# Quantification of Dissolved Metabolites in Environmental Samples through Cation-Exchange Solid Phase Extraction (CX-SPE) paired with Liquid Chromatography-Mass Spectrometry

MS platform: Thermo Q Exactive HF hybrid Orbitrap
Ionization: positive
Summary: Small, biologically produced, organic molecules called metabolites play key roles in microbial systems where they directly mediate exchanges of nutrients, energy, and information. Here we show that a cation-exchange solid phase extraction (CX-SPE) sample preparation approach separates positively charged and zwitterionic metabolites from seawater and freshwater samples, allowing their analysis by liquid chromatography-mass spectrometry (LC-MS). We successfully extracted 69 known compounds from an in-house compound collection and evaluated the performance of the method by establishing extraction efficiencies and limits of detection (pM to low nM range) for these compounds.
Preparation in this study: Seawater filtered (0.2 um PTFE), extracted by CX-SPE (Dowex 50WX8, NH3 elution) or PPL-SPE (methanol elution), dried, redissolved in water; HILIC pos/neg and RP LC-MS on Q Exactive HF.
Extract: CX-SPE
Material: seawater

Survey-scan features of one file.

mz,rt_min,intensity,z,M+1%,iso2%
227.482,1.38,2.1e4,-,-,-
613.245,1.38,2.0e4,-,-,-
356.132,1.39,8.3e4,-,-,-
223.064,1.39,3.9e4,-,-,-
463.131,1.39,3.2e4,-,-,-
678.997,1.39,2.9e4,-,-,-
265.159,1.39,2.7e4,-,-,-
399.972,1.39,2.5e4,-,-,-
297.083,1.39,2.4e4,-,-,-
141.114,1.39,2.3e4,-,-,-
485.432,1.39,2.3e4,-,-,-
149.014,1.39,2.2e4,-,-,-
182.190,1.39,1.7e4,-,-,-
456.027,1.41,8.7e4,-,-,-
440.154,1.41,8.1e4,1,30,-
311.165,1.41,4.9e4,-,-,-
610.185,1.41,4.4e4,-,-,-
355.935,1.41,4.1e4,-,-,-
536.166,1.41,3.7e4,1,48,-
356.222,1.41,3.4e4,-,-,-
389.112,1.41,3.3e4,-,-,-
506.206,1.41,2.8e4,-,-,-
128.071,1.41,2.0e4,-,-,-
308.129,1.42,3.0e4,-,-,-
369.218,1.42,2.7e4,-,-,-
216.067,1.42,1.8e4,-,-,-
386.154,1.44,9.5e4,-,-,-
293.154,1.44,2.0e4,-,-,-
315.159,1.44,2.0e4,-,-,-
273.097,1.44,2.0e4,-,-,-
342.190,1.45,5.3e4,-,-,-
364.197,1.45,4.7e4,-,-,-
294.218,1.45,3.6e4,-,-,-
416.215,1.45,3.4e4,-,-,-
382.201,1.45,2.2e4,-,-,-
304.176,1.45,2.1e4,-,-,-
319.139,1.47,5.8e4,-,-,-
295.133,1.47,3.5e4,-,-,-
461.273,1.47,3.2e4,-,-,-
540.535,1.47,2.8e4,-,-,-
327.228,1.47,2.8e4,-,-,-
269.175,1.49,6.9e4,-,-,-
341.219,1.49,4.3e4,-,-,-
314.233,1.49,3.1e4,-,-,-
288.181,1.49,2.6e4,-,-,-
279.138,1.49,2.2e4,-,-,-
251.164,1.50,6.8e4,-,-,-
284.222,1.50,6.2e4,-,-,-
227.103,1.50,5.5e4,-,-,-
267.196,1.50,4.6e4,-,-,-
283.166,1.50,3.4e4,-,-,-
121.029,1.50,3.1e4,-,-,-
312.160,1.50,2.4e4,-,-,-
358.163,1.50,2.2e4,-,-,-
134.118,1.50,2.0e4,-,-,-
247.165,1.52,7.2e4,-,-,-
314.212,1.52,5.4e4,-,-,-
412.390,1.52,5.3e4,-,-,-
422.142,1.52,5.2e4,-,-,-
305.115,1.52,4.7e4,-,-,-
293.196,1.52,4.3e4,-,-,-
287.164,1.52,3.7e4,-,-,-
253.180,1.52,3.6e4,-,-,-
228.105,1.52,3.5e4,-,-,-
316.212,1.52,3.2e4,-,-,-
297.149,1.52,3.0e4,-,-,-
210.197,1.52,2.9e4,-,-,-
289.143,1.52,2.6e4,-,-,-
293.116,1.52,2.6e4,-,-,-
263.164,1.52,2.4e4,-,-,-
280.176,1.52,2.3e4,-,-,-
277.141,1.53,1.1e5,-,-,-
256.191,1.53,9.0e4,-,-,-
151.148,1.53,6.0e4,-,-,-
281.118,1.53,5.7e4,-,-,-
263.107,1.53,4.7e4,-,-,-
205.144,1.53,4.0e4,-,-,-
149.133,1.53,3.6e4,-,-,-
310.222,1.53,3.1e4,-,-,-
328.212,1.53,2.5e4,-,-,-
292.223,1.53,2.3e4,-,-,-
105.074,1.53,1.9e4,-,-,-
171.138,1.55,6.4e4,-,-,-
116.071,1.55,5.5e4,-,-,-
277.084,1.55,5.2e4,-,-,-
261.149,1.55,4.6e4,-,-,-
193.159,1.55,4.0e4,-,-,-
258.206,1.55,3.9e4,-,-,-
275.164,1.55,3.8e4,-,-,-
269.117,1.55,3.6e4,-,-,-
322.051,1.55,3.1e4,-,-,-
249.206,1.55,3.1e4,-,-,-
301.144,1.55,2.7e4,-,-,-
234.170,1.56,5.7e4,-,-,-
243.138,1.56,2.7e4,-,-,-
306.170,1.56,1.9e4,-,-,-
167.143,1.58,3.3e4,-,-,-
279.180,1.58,3.2e4,-,-,-
275.128,1.58,3.1e4,-,-,-
173.133,1.58,2.8e4,-,-,-
327.207,1.59,6.0e4,-,-,-
217.122,1.59,5.3e4,-,-,-
185.154,1.59,4.1e4,-,-,-
259.133,1.59,4.1e4,-,-,-
331.202,1.59,3.1e4,-,-,-
140.986,1.59,3.0e4,-,-,-
309.227,1.61,1.1e5,-,-,-
424.187,1.61,1.0e5,-,-,-
235.154,1.61,9.8e4,-,-,-
239.111,1.61,8.8e4,-,-,-
157.123,1.61,8.1e4,-,-,-
246.170,1.61,7.5e4,-,-,-
186.185,1.61,7.1e4,-,-,-
248.165,1.61,6.0e4,-,-,-
221.154,1.61,5.9e4,-,-,-
139.112,1.61,5.8e4,-,-,-
87.045,1.61,5.5e4,-,-,-
243.150,1.61,5.2e4,-,-,-
91.042,1.61,5.0e4,-,-,-
297.161,1.61,4.6e4,-,-,-
219.138,1.61,4.6e4,-,-,-
247.133,1.61,4.6e4,-,-,-
197.154,1.61,4.2e4,-,-,-
199.133,1.61,3.9e4,-,-,-
237.185,1.61,3.5e4,-,-,-
245.117,1.61,3.3e4,-,-,-
235.133,1.61,3.1e4,-,-,-
308.186,1.61,2.5e4,-,-,-
127.016,1.62,1.1e5,-,-,-
233.154,1.62,8.5e4,-,-,-
273.148,1.62,5.0e4,-,-,-
261.111,1.62,4.5e4,-,-,-
252.181,1.62,4.5e4,-,-,-
217.089,1.62,4.4e4,-,-,-
205.122,1.62,4.2e4,-,-,-
223.170,1.62,3.9e4,-,-,-
205.086,1.62,3.8e4,-,-,-
213.149,1.62,3.7e4,-,-,-
251.107,1.62,3.2e4,-,-,-
249.149,1.62,2.9e4,-,-,-
233.175,1.62,2.7e4,-,-,-
181.122,1.64,9.3e4,-,-,-
191.164,1.64,9.2e4,-,-,-
225.149,1.64,8.4e4,-,-,-
123.081,1.64,8.3e4,-,-,-
111.081,1.64,6.7e4,-,-,-
203.107,1.64,6.5e4,-,-,-
177.149,1.64,6.2e4,-,-,-
119.086,1.64,4.7e4,-,-,-
181.086,1.64,3.0e4,-,-,-
260.128,1.64,2.9e4,-,-,-
109.065,1.65,5.9e4,-,-,-
171.102,1.65,5.9e4,-,-,-
238.165,1.65,4.7e4,-,-,-
207.138,1.65,4.4e4,-,-,-
209.117,1.65,3.8e4,-,-,-
235.181,1.65,3.4e4,-,-,-
286.165,1.65,3.2e4,-,-,-
249.170,1.65,3.2e4,-,-,-
271.133,1.65,3.0e4,-,-,-
221.139,1.67,6.3e4,-,-,-
245.096,1.67,5.8e4,-,-,-
259.148,1.67,5.3e4,-,-,-
270.170,1.67,4.7e4,-,-,-
283.249,1.67,4.7e4,-,-,-
240.181,1.67,4.3e4,-,-,-
155.070,1.67,4.1e4,-,-,-
179.036,1.67,3.8e4,-,-,-
99.045,1.67,3.7e4,-,-,-
246.243,1.67,3.6e4,-,-,-
475.298,1.67,3.4e4,-,-,-
160.023,1.67,3.0e4,-,-,-
254.175,1.68,9.6e4,-,-,-
656.253,1.68,7.2e4,-,-,-
183.138,1.68,7.2e4,-,-,-
284.186,1.68,6.3e4,-,-,-
224.201,1.68,6.1e4,-,-,-
121.101,1.68,6.0e4,-,-,-
195.102,1.68,4.8e4,-,-,-
227.128,1.68,4.5e4,-,-,-
224.128,1.68,4.3e4,-,-,-
223.133,1.68,4.0e4,-,-,-
244.155,1.68,3.8e4,-,-,-
274.201,1.68,3.4e4,-,-,-
578.274,1.68,3.2e4,-,-,-
232.133,1.70,9.9e4,-,-,-
147.102,1.70,9.3e4,-,-,-
211.133,1.70,9.1e4,-,-,-
296.243,1.70,9.0e4,-,-,-
169.086,1.70,8.7e4,-,-,-
339.621,1.70,8.2e4,-,-,-
189.091,1.70,7.9e4,-,-,-
405.054,1.70,7.8e4,-,-,-
238.123,1.70,7.2e4,-,-,-
232.170,1.70,6.6e4,-,-,-
111.044,1.70,5.4e4,-,-,-
193.123,1.70,5.1e4,-,-,-
188.128,1.70,5.0e4,-,-,-
256.155,1.70,4.9e4,-,-,-
79.042,1.70,4.7e4,-,-,-
